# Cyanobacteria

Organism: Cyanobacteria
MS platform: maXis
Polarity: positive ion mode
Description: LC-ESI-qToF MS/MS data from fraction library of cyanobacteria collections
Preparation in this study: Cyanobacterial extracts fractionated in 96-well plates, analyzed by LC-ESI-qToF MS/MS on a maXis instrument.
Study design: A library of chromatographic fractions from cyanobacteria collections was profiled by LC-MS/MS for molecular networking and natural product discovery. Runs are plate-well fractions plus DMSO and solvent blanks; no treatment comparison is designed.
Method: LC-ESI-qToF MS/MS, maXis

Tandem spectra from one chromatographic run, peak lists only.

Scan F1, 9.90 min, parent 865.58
{"mzs": [865.62, 865.19, 827.93, 795.42, 730.80, 721.63, 703.84, 660.80, 592.81, 573.31, 525.23, 524.84, 514.81, 504.48, 467.54, 466.83, 452.82, 449.11, 430.90, 422.89, 413.97, 413.27, 406.96, 388.83, 362.93, 321.85, 320.86, 306.89, 288.92, 270.98, 253.88, 252.88, 242.92, 226.95, 122.50, 121.92],
 "intensities": [100, 9, 12, 9, 9, 8, 8, 8, 12, 10, 9, 9, 9, 8, 10, 12, 12, 9, 8, 12, 8, 15, 9, 11, 11, 9, 8, 16, 11, 10, 10, 11, 8, 26, 8, 8]}

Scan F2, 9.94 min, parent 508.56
{"mzs": [508.58, 508.33, 506.34, 486.34, 481.65, 466.54, 464.89, 446.91, 444.61, 444.30, 444.15, 439.15, 422.87, 414.79, 390.25, 373.20, 371.16, 357.91, 336.25, 318.79, 306.89, 288.33, 284.31, 256.30, 252.97, 234.52, 226.95, 204.04, 203.50, 184.96, 174.94, 167.95, 166.08, 165.02, 127.15, 62.15],
 "intensities": [100, 2, 4, 2, 2, 2, 2, 2, 2, 3, 2, 2, 2, 3, 2, 2, 4, 2, 2, 2, 2, 2, 2, 2, 2, 3, 5, 2, 2, 2, 2, 3, 2, 2, 2, 2]}

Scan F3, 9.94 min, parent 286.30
{"mzs": [286.31, 286.27, 284.33, 284.32, 284.29, 282.00, 279.21, 269.03, 268.31, 250.28, 247.88, 242.92, 202.87, 151.65, 145.12, 137.06, 113.13, 62.10, 61.85],
 "intensities": [100, 5, 8, 5, 23, 5, 8, 7, 7, 5, 5, 5, 6, 6, 6, 7, 5, 6, 6]}

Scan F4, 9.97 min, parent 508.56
{"mzs": [508.58, 508.35, 508.31, 506.57, 506.18, 505.19, 483.84, 474.32, 467.16, 465.04, 444.81, 441.87, 437.27, 435.29, 428.89, 425.27, 414.78, 412.05, 389.32, 373.21, 371.15, 308.89, 306.90, 303.56, 290.93, 270.31, 257.30, 243.95, 239.14, 226.95, 220.93, 193.08, 190.91, 184.91, 158.96, 140.96],
 "intensities": [100, 3, 2, 3, 2, 3, 2, 3, 2, 2, 2, 2, 2, 2, 2, 2, 4, 2, 2, 3, 5, 2, 3, 2, 2, 2, 2, 2, 2, 3, 2, 2, 2, 2, 3, 2]}

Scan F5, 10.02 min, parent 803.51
{"mzs": [416.28, 415.27, 414.27, 413.27, 302.15, 301.14],
 "intensities": [2, 5, 27, 100, 2, 11]}

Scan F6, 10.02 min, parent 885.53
{"mzs": [885.57, 497.30, 496.57, 496.30, 495.57, 495.30, 494.56, 492.55, 414.27, 413.27, 410.48, 362.92, 301.14, 226.95, 189.01, 158.97],
 "intensities": [5, 6, 3, 24, 17, 100, 43, 3, 10, 37, 5, 2, 4, 5, 2, 3]}

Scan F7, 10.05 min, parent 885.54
{"mzs": [885.71, 885.58, 882.63, 781.75, 770.37, 565.71, 499.12, 497.30, 496.57, 496.30, 496.21, 495.57, 495.30, 494.56, 494.43, 493.92, 415.27, 414.27, 413.46, 413.27, 412.58, 411.47, 410.47, 362.93, 334.85, 331.68, 330.88, 328.38, 315.55, 311.85, 301.13, 284.30, 254.90, 226.95, 140.95, 124.05],
 "intensities": [4, 8, 3, 3, 3, 3, 3, 15, 6, 42, 3, 24, 100, 86, 3, 3, 4, 13, 3, 65, 3, 5, 5, 3, 3, 4, 3, 3, 3, 3, 3, 3, 3, 5, 2, 3]}

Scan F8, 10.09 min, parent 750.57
{"mzs": [750.53, 747.46, 732.81, 731.46, 718.57, 711.37, 709.38, 577.75, 520.02, 504.03, 498.90, 495.57, 488.91, 473.92, 459.95, 432.28, 415.27, 414.27, 413.78, 413.33, 413.27, 409.66, 362.92, 360.33, 324.92, 320.87, 302.16, 301.14, 296.87, 278.21, 226.95, 220.94, 189.13, 189.02, 158.96, 139.48],
 "intensities": [3, 5, 5, 9, 4, 7, 14, 4, 5, 5, 4, 5, 6, 5, 5, 5, 11, 40, 4, 5, 100, 6, 6, 7, 4, 5, 5, 13, 5, 4, 15, 5, 6, 5, 5, 6]}

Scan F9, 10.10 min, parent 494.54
{"mzs": [494.68, 494.57, 494.48, 494.32, 492.55, 491.98, 491.30, 486.94, 486.04, 476.51, 474.32, 456.84, 447.31, 430.92, 429.28, 428.24, 426.14, 414.27, 413.26, 386.09, 379.84, 378.82, 368.37, 363.93, 362.92, 357.15, 299.32, 294.93, 288.92, 270.31, 266.73, 226.95, 135.04],
 "intensities": [1, 100, 1, 1, 2, 1, 1, 1, 1, 1, 1, 1, 1, 1, 1, 1, 1, 1, 2, 1, 1, 1, 1, 1, 3, 1, 1, 1, 1, 1, 1, 6, 1]}

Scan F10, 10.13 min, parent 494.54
{"mzs": [494.72, 494.67, 494.56, 494.31, 492.55, 489.79, 487.66, 468.42, 463.28, 454.25, 424.89, 414.68, 392.19, 389.28, 331.15, 329.04, 308.81, 301.81, 289.91, 270.32, 260.10, 250.82, 245.71, 243.29, 242.29, 226.95, 223.91, 195.10, 192.82, 184.90, 179.88, 174.69, 158.97, 128.67, 114.09, 107.32],
 "intensities": [1, 1, 100, 2, 4, 2, 1, 2, 2, 1, 1, 1, 1, 1, 1, 2, 2, 1, 2, 3, 1, 1, 1, 2, 2, 3, 2, 2, 1, 1, 2, 1, 1, 1, 2, 2]}

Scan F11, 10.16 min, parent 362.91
{"mzs": [363.23, 363.16, 362.69, 361.32, 361.23, 361.19, 361.16, 360.33, 360.24, 360.19, 300.90, 266.23, 250.88, 228.95, 227.11, 226.95, 225.28, 215.09, 206.09, 203.09, 160.98, 158.96, 149.02, 144.08, 105.03, 82.28, 66.79],
 "intensities": [9, 8, 10, 21, 5, 10, 9, 23, 6, 8, 7, 8, 12, 9, 7, 85, 8, 8, 7, 8, 10, 100, 7, 11, 8, 7, 9]}

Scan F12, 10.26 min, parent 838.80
{"mzs": [838.64, 770.85, 753.42, 750.80, 709.09, 707.80, 703.88, 702.87, 702.47, 701.88, 682.44, 676.21, 634.88, 573.03, 567.91, 566.89, 565.78, 515.91, 498.90, 495.55, 494.87, 451.37, 435.05, 430.91, 413.26, 362.93, 305.24, 294.09, 227.95, 227.00, 226.95, 220.93, 185.86, 183.06, 173.08, 89.60],
 "intensities": [10, 26, 9, 10, 9, 9, 16, 31, 12, 9, 9, 9, 13, 9, 9, 34, 11, 9, 18, 14, 9, 13, 10, 45, 11, 29, 9, 9, 14, 10, 100, 9, 10, 11, 10, 9]}

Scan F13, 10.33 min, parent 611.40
{"mzs": [611.64, 611.52, 611.42, 611.16, 611.07, 609.43, 608.95, 608.36, 602.44, 589.39, 588.94, 576.39, 551.33, 498.89, 473.89, 472.91, 430.92, 404.92, 340.76, 336.92, 296.13, 288.91, 283.30, 254.90, 252.87, 242.91, 226.95, 214.65, 214.15, 200.96, 173.13, 158.96, 116.12, 115.11, 100.08, 96.99],
 "intensities": [3, 3, 100, 3, 3, 4, 5, 2, 3, 3, 3, 2, 3, 2, 4, 4, 3, 3, 2, 4, 3, 3, 3, 2, 3, 4, 5, 3, 3, 3, 2, 4, 4, 3, 2, 2]}

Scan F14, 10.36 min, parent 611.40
{"mzs": [611.73, 611.42, 611.35, 611.29, 609.38, 608.95, 578.38, 577.37, 576.38, 575.66, 561.52, 541.82, 509.18, 505.35, 498.89, 487.32, 476.70, 472.91, 443.50, 430.91, 410.85, 388.87, 388.26, 336.94, 336.92, 283.31, 283.28, 282.32, 252.87, 242.92, 231.19, 226.95, 200.96, 158.96, 155.96, 133.98],
 "intensities": [4, 100, 4, 5, 4, 4, 5, 3, 4, 4, 4, 4, 5, 4, 4, 4, 4, 4, 4, 4, 4, 5, 4, 5, 5, 7, 6, 4, 4, 5, 4, 4, 4, 7, 4, 4]}

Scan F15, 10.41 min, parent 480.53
{"mzs": [480.55, 480.42, 480.34, 478.17, 460.82, 443.30, 433.19, 429.09, 413.26, 410.99, 394.77, 324.71, 298.92, 287.19, 270.31, 256.31, 240.65, 218.92, 210.07, 208.87, 198.37, 170.20, 156.04, 142.92, 45.26],
 "intensities": [100, 3, 5, 3, 4, 4, 3, 4, 3, 3, 4, 4, 2, 3, 4, 3, 4, 3, 4, 3, 3, 3, 4, 3, 3]}

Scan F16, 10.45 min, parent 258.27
{"mzs": [258.28, 256.30, 256.26, 255.25, 249.86, 241.13, 238.19, 233.05, 227.99, 221.20, 218.99, 216.98, 215.89, 203.53, 198.22, 190.98, 189.05, 182.13, 180.98, 178.99, 162.09, 150.02, 124.13, 122.06, 121.10, 107.97, 82.28, 46.64],
 "intensities": [100, 15, 8, 7, 8, 8, 7, 7, 9, 8, 7, 7, 7, 8, 8, 9, 8, 8, 9, 7, 9, 8, 11, 7, 8, 8, 7, 9]}

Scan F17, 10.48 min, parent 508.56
{"mzs": [508.72, 508.58, 508.49, 508.35, 506.56, 506.34, 505.35, 465.20, 462.21, 454.45, 451.78, 446.20, 442.92, 425.73, 408.69, 400.82, 372.17, 371.17, 330.81, 318.33, 314.98, 306.90, 296.11, 284.33, 283.32, 272.90, 270.32, 256.30, 256.26, 254.28, 252.87, 244.80, 226.95, 226.81, 219.31, 204.06],
 "intensities": [2, 100, 3, 4, 2, 3, 2, 3, 2, 2, 3, 3, 2, 3, 3, 3, 5, 3, 2, 2, 3, 6, 2, 3, 3, 2, 3, 7, 2, 2, 2, 2, 3, 3, 2, 3]}

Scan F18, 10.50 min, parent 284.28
{"mzs": [284.30, 284.24, 284.13, 252.33, 244.33, 243.89, 230.86, 216.89, 211.35, 156.22, 127.96, 125.13, 111.11, 81.65],
 "intensities": [100, 5, 5, 6, 6, 6, 4, 5, 4, 5, 6, 4, 5, 6]}

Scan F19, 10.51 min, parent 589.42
{"mzs": [589.81, 589.44, 589.28, 587.65, 587.54, 587.45, 587.41, 554.40, 551.84, 494.55, 464.32, 463.30, 463.19, 456.84, 400.99, 392.21, 389.79, 375.92, 374.89, 366.89, 362.92, 352.90, 320.87, 316.59, 305.16, 288.93, 284.82, 281.91, 260.93, 252.88, 226.95, 215.09, 184.89, 152.74, 142.06, 96.51],
 "intensities": [6, 100, 8, 7, 12, 7, 17, 9, 6, 9, 7, 8, 7, 11, 6, 8, 7, 7, 8, 6, 6, 5, 7, 6, 6, 8, 7, 6, 7, 8, 9, 8, 17, 10, 8, 10]}

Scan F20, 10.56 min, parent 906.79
{"mzs": [903.53, 866.84, 838.86, 826.69, 783.46, 770.85, 744.84, 742.09, 720.72, 702.86, 662.30, 637.89, 634.87, 629.34, 607.56, 607.29, 567.82, 502.89, 498.89, 494.57, 473.26, 473.11, 437.20, 431.75, 430.92, 362.93, 358.15, 357.14, 352.90, 329.23, 298.96, 254.29, 238.93, 227.95, 226.95, 158.96],
 "intensities": [6, 7, 9, 8, 7, 16, 7, 7, 7, 19, 6, 6, 25, 7, 7, 7, 8, 8, 7, 11, 8, 6, 6, 6, 17, 23, 6, 8, 6, 7, 8, 8, 12, 6, 100, 6]}

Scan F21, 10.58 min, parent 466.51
{"mzs": [466.83, 466.74, 466.53, 466.32, 464.48, 464.29, 463.27, 463.23, 442.42, 438.08, 426.96, 425.13, 402.72, 398.18, 387.32, 329.92, 323.65, 302.81, 253.88, 240.27, 226.95, 207.01, 196.51, 182.16, 158.96, 148.86],
 "intensities": [7, 5, 100, 7, 6, 7, 8, 6, 5, 6, 5, 4, 5, 6, 8, 6, 5, 5, 6, 4, 8, 6, 6, 5, 7, 7]}

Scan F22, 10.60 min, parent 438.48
{"mzs": [438.79, 438.50, 438.42, 438.35, 438.30, 436.73, 436.58, 436.49, 435.40, 435.34, 435.26, 421.04, 406.21, 394.88, 371.16, 341.24, 329.45, 320.86, 320.24, 315.16, 306.90, 303.72, 301.05, 288.92, 287.93, 281.93, 274.11, 265.11, 253.87, 243.28, 238.91, 226.95, 190.90, 177.13, 132.98, 96.45],
 "intensities": [2, 100, 1, 1, 1, 2, 1, 2, 1, 2, 1, 1, 1, 1, 6, 1, 1, 1, 1, 1, 1, 1, 1, 1, 2, 2, 1, 1, 1, 1, 1, 1, 1, 1, 1, 1]}

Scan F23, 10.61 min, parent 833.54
{"mzs": [833.58, 705.43, 704.45, 703.44, 702.86, 698.68, 694.85, 634.87, 633.40, 628.86, 613.15, 592.86, 567.91, 566.88, 525.85, 495.57, 494.57, 482.50, 480.89, 446.89, 445.38, 429.12, 426.27, 410.76, 397.20, 363.95, 362.93, 356.90, 317.87, 304.99, 288.91, 271.12, 226.95, 200.95, 158.97, 93.54],
 "intensities": [26, 13, 11, 8, 8, 11, 8, 8, 8, 9, 9, 9, 8, 15, 9, 9, 20, 8, 9, 8, 9, 7, 11, 8, 8, 9, 13, 7, 7, 9, 9, 8, 100, 9, 9, 8]}

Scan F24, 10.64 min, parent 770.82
{"mzs": [770.83, 767.52, 766.61, 702.86, 684.45, 639.09, 635.88, 634.88, 601.21, 592.78, 575.09, 567.88, 566.89, 549.10, 503.09, 502.94, 498.90, 484.77, 470.19, 469.97, 431.94, 430.91, 399.89, 378.82, 362.93, 352.90, 319.16, 298.87, 294.93, 265.97, 227.95, 226.95, 176.97, 159.96, 158.97, 108.02],
 "intensities": [6, 10, 7, 19, 7, 7, 8, 30, 9, 9, 8, 9, 26, 7, 8, 8, 20, 9, 10, 11, 9, 58, 8, 7, 38, 8, 7, 7, 10, 7, 14, 100, 8, 8, 24, 10]}

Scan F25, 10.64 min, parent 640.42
{"mzs": [640.58, 640.45, 640.38, 640.29, 638.67, 638.49, 611.42, 606.37, 594.77, 569.33, 566.90, 514.86, 499.99, 494.32, 441.32, 440.16, 430.91, 428.30, 382.23, 371.16, 362.92, 337.34, 336.93, 312.22, 303.00, 301.22, 300.91, 252.88, 242.92, 226.95, 217.07, 207.91, 200.95, 156.95, 118.09, 90.98],
 "intensities": [7, 100, 8, 7, 14, 6, 8, 6, 8, 7, 8, 6, 7, 10, 6, 7, 8, 8, 7, 7, 6, 8, 7, 10, 6, 6, 9, 8, 6, 13, 7, 8, 6, 9, 8, 9]}

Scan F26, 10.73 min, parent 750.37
{"mzs": [750.42, 747.55, 746.85, 729.41, 718.41, 713.38, 712.38, 711.38, 710.38, 709.38, 707.82, 707.22, 700.01, 695.36, 693.34, 688.74, 669.97, 616.91, 616.39, 593.81, 508.58, 474.94, 467.54, 444.86, 440.14, 430.92, 420.87, 409.16, 362.93, 308.88, 256.27, 226.95, 205.19, 162.94, 158.96, 115.08],
 "intensities": [6, 6, 4, 4, 4, 9, 33, 62, 59, 100, 6, 4, 5, 5, 4, 4, 5, 4, 4, 4, 4, 4, 4, 6, 4, 12, 4, 4, 9, 4, 4, 22, 4, 5, 8, 4]}

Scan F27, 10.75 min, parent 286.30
{"mzs": [286.31, 286.27, 286.21, 286.12, 286.08, 284.33, 284.29, 261.90, 258.51, 251.20, 244.27, 243.88, 240.22, 232.89, 232.46, 220.94, 219.11, 217.89, 217.09, 215.11, 213.63, 199.10, 187.08, 174.93, 174.85, 170.20, 134.10, 132.99, 131.67, 129.95, 128.10, 119.33, 109.10, 97.10, 86.56, 65.30],
 "intensities": [100, 4, 3, 4, 3, 4, 24, 3, 4, 3, 3, 5, 3, 2, 3, 3, 3, 3, 3, 3, 3, 3, 3, 2, 3, 3, 3, 3, 3, 3, 4, 2, 4, 3, 4, 3]}

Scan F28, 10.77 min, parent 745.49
{"mzs": [745.41, 743.43, 722.43, 714.37, 711.40, 710.38, 709.38, 693.36, 690.40, 679.46, 657.47, 575.12, 541.90, 494.57, 472.81, 466.83, 459.33, 456.84, 455.77, 454.84, 446.80, 409.14, 378.89, 362.92, 350.87, 243.95, 231.22, 226.95, 226.84, 225.90, 216.98, 205.05, 175.11, 161.50, 158.97, 54.96],
 "intensities": [12, 7, 8, 8, 9, 11, 100, 12, 13, 9, 7, 8, 8, 12, 8, 7, 8, 10, 10, 7, 8, 9, 7, 7, 9, 15, 8, 19, 7, 9, 9, 9, 7, 7, 8, 11]}

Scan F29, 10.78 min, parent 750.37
{"mzs": [750.40, 747.53, 746.84, 732.53, 712.38, 711.38, 710.38, 709.38, 708.86, 695.36, 694.36, 693.34, 655.32, 653.31, 643.41, 616.54, 613.21, 565.45, 563.33, 557.10, 506.49, 482.85, 469.31, 466.37, 456.83, 442.86, 430.94, 419.94, 385.23, 362.95, 346.80, 320.86, 294.94, 249.29, 226.95, 158.97],
 "intensities": [6, 3, 3, 3, 19, 77, 41, 100, 3, 3, 5, 7, 4, 3, 3, 3, 3, 3, 4, 3, 4, 3, 3, 3, 3, 3, 3, 3, 3, 3, 4, 3, 4, 3, 7, 11]}

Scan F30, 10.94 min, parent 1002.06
{"mzs": [986.89, 896.85, 865.81, 865.24, 858.27, 817.81, 796.81, 770.86, 728.78, 700.55, 624.89, 592.92, 509.59, 498.95, 496.57, 495.57, 494.56, 465.21, 458.84, 456.85, 439.51, 431.92, 425.13, 392.88, 385.89, 371.18, 362.93, 294.94, 268.86, 236.23, 236.14, 227.95, 227.38, 226.95, 182.79, 158.96],
 "intensities": [6, 6, 6, 7, 8, 6, 7, 7, 6, 5, 6, 6, 7, 8, 12, 50, 100, 6, 6, 6, 6, 6, 7, 7, 6, 7, 6, 12, 6, 6, 7, 13, 5, 22, 7, 9]}

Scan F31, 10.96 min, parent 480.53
{"mzs": [480.55, 480.31, 478.24, 478.17, 477.37, 469.93, 445.80, 441.30, 434.90, 416.94, 413.22, 411.12, 357.15, 326.34, 284.60, 255.29, 244.29, 240.27, 226.95, 217.55, 210.31, 151.03, 141.96, 127.36],
 "intensities": [100, 4, 3, 3, 3, 3, 3, 3, 3, 3, 3, 3, 3, 4, 3, 4, 3, 3, 3, 3, 4, 3, 4, 3]}

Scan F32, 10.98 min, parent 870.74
{"mzs": [870.68, 867.56, 866.61, 838.83, 803.79, 788.45, 786.48, 738.01, 666.79, 635.89, 570.80, 567.89, 566.88, 524.83, 522.61, 498.91, 460.91, 456.83, 455.31, 448.90, 430.91, 429.16, 411.15, 385.18, 366.21, 365.11, 362.92, 328.20, 324.89, 318.95, 294.93, 226.95, 223.85, 160.97, 158.96, 96.11],
 "intensities": [9, 23, 9, 10, 12, 12, 9, 8, 10, 9, 10, 10, 39, 9, 9, 19, 18, 9, 8, 9, 23, 8, 12, 10, 8, 8, 15, 8, 9, 8, 13, 100, 10, 9, 13, 8]}

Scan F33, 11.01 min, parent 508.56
{"mzs": [508.58, 508.46, 508.38, 508.29, 506.57, 505.82, 505.30, 492.55, 489.14, 446.40, 441.29, 439.15, 430.92, 424.07, 416.50, 397.91, 373.20, 371.16, 317.04, 306.89, 302.20, 296.57, 292.72, 284.30, 267.29, 258.28, 257.27, 256.29, 256.26, 254.28, 226.95, 186.89, 184.89, 166.95, 117.40, 45.55],
 "intensities": [100, 3, 5, 3, 4, 3, 2, 2, 3, 3, 3, 3, 3, 2, 2, 3, 3, 3, 2, 4, 2, 4, 3, 5, 2, 3, 2, 3, 5, 5, 8, 3, 2, 3, 3, 3]}

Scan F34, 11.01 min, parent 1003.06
{"mzs": [932.75, 925.24, 891.75, 890.72, 855.98, 838.86, 834.21, 753.97, 734.84, 702.87, 660.83, 620.22, 566.90, 566.82, 556.86, 540.89, 496.58, 495.82, 495.57, 494.56, 494.38, 456.84, 441.36, 431.92, 430.92, 388.86, 387.86, 362.92, 362.25, 321.86, 263.19, 244.92, 226.95, 200.95, 158.96, 118.93],
 "intensities": [6, 4, 4, 4, 6, 5, 6, 5, 5, 9, 4, 4, 4, 4, 5, 4, 5, 4, 34, 100, 4, 7, 5, 4, 7, 4, 4, 21, 5, 5, 4, 5, 42, 7, 15, 5]}

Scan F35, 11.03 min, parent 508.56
{"mzs": [508.86, 508.58, 508.55, 508.44, 508.17, 506.57, 506.27, 476.53, 450.49, 442.87, 441.31, 440.15, 439.16, 438.79, 435.91, 434.85, 431.59, 411.22, 373.15, 371.16, 353.12, 350.71, 340.36, 340.10, 329.07, 320.27, 308.90, 306.89, 301.80, 297.42, 284.30, 256.26, 234.37, 232.05, 226.95, 184.06],
 "intensities": [2, 100, 91, 1, 1, 3, 2, 1, 1, 2, 1, 2, 1, 1, 1, 1, 2, 2, 1, 2, 1, 1, 1, 1, 1, 1, 1, 2, 2, 1, 4, 5, 1, 2, 3, 1]}

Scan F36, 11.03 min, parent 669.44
{"mzs": [669.69, 669.59, 669.47, 667.73, 667.50, 666.53, 665.92, 654.75, 640.92, 621.35, 580.50, 568.91, 567.88, 566.89, 517.10, 499.40, 498.91, 474.93, 437.11, 430.91, 366.99, 364.94, 363.92, 362.93, 330.75, 294.93, 283.32, 283.26, 232.11, 226.95, 200.95, 197.97, 158.96, 88.33, 71.53, 61.07],
 "intensities": [4, 4, 100, 4, 4, 3, 4, 4, 4, 3, 3, 3, 3, 5, 3, 3, 8, 4, 3, 6, 3, 3, 4, 13, 4, 6, 4, 4, 4, 14, 4, 3, 3, 5, 4, 3]}

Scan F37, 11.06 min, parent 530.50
{"mzs": [530.53, 530.43, 530.29, 528.55, 528.43, 527.24, 498.91, 472.94, 471.27, 455.77, 454.59, 430.95, 430.92, 362.93, 322.72, 321.01, 320.86, 319.34, 283.26, 262.03, 226.95, 223.78, 221.11, 210.09, 191.08, 189.64, 159.96, 158.97],
 "intensities": [100, 5, 5, 9, 4, 6, 6, 6, 7, 7, 5, 6, 10, 12, 5, 8, 6, 5, 7, 6, 22, 8, 5, 6, 8, 6, 6, 22]}

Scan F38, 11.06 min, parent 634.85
{"mzs": [634.46, 631.42, 609.75, 598.91, 598.39, 536.58, 506.56, 500.91, 498.90, 493.54, 452.76, 452.00, 434.84, 431.96, 431.92, 430.91, 430.28, 428.82, 428.23, 363.94, 362.93, 336.15, 309.13, 301.18, 299.76, 294.94, 275.15, 266.98, 265.96, 230.96, 226.95, 217.86, 163.00, 158.96, 156.14, 122.09],
 "intensities": [9, 11, 10, 7, 8, 6, 7, 6, 8, 6, 6, 7, 7, 11, 9, 100, 7, 9, 6, 8, 44, 6, 7, 8, 7, 14, 6, 7, 6, 6, 70, 7, 7, 40, 7, 8]}

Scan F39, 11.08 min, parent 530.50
{"mzs": [530.85, 530.53, 530.37, 530.28, 528.55, 528.39, 527.31, 526.55, 526.30, 524.61, 523.60, 509.66, 504.81, 504.74, 500.24, 497.32, 496.33, 491.33, 466.52, 438.52, 430.91, 362.92, 294.94, 269.95, 268.13, 228.96, 226.95, 208.53, 158.96, 155.14, 137.70, 132.08],
 "intensities": [1, 100, 2, 3, 3, 1, 1, 1, 1, 1, 2, 1, 1, 1, 1, 1, 1, 1, 1, 1, 3, 3, 1, 1, 2, 1, 14, 1, 4, 1, 1, 1]}

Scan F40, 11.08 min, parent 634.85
{"mzs": [632.72, 632.61, 631.50, 599.88, 599.38, 597.50, 593.61, 572.44, 566.90, 498.90, 482.52, 431.92, 430.92, 411.35, 406.74, 371.15, 370.34, 366.66, 365.90, 363.91, 362.93, 296.96, 262.86, 226.95, 226.87, 226.83, 216.92, 214.16, 212.37, 160.97, 159.97, 159.14, 158.96, 142.57, 129.56, 126.86],
 "intensities": [9, 8, 9, 7, 13, 8, 9, 9, 9, 18, 9, 8, 73, 8, 7, 7, 8, 7, 11, 9, 75, 7, 8, 100, 10, 8, 10, 11, 11, 10, 9, 8, 43, 10, 9, 10]}
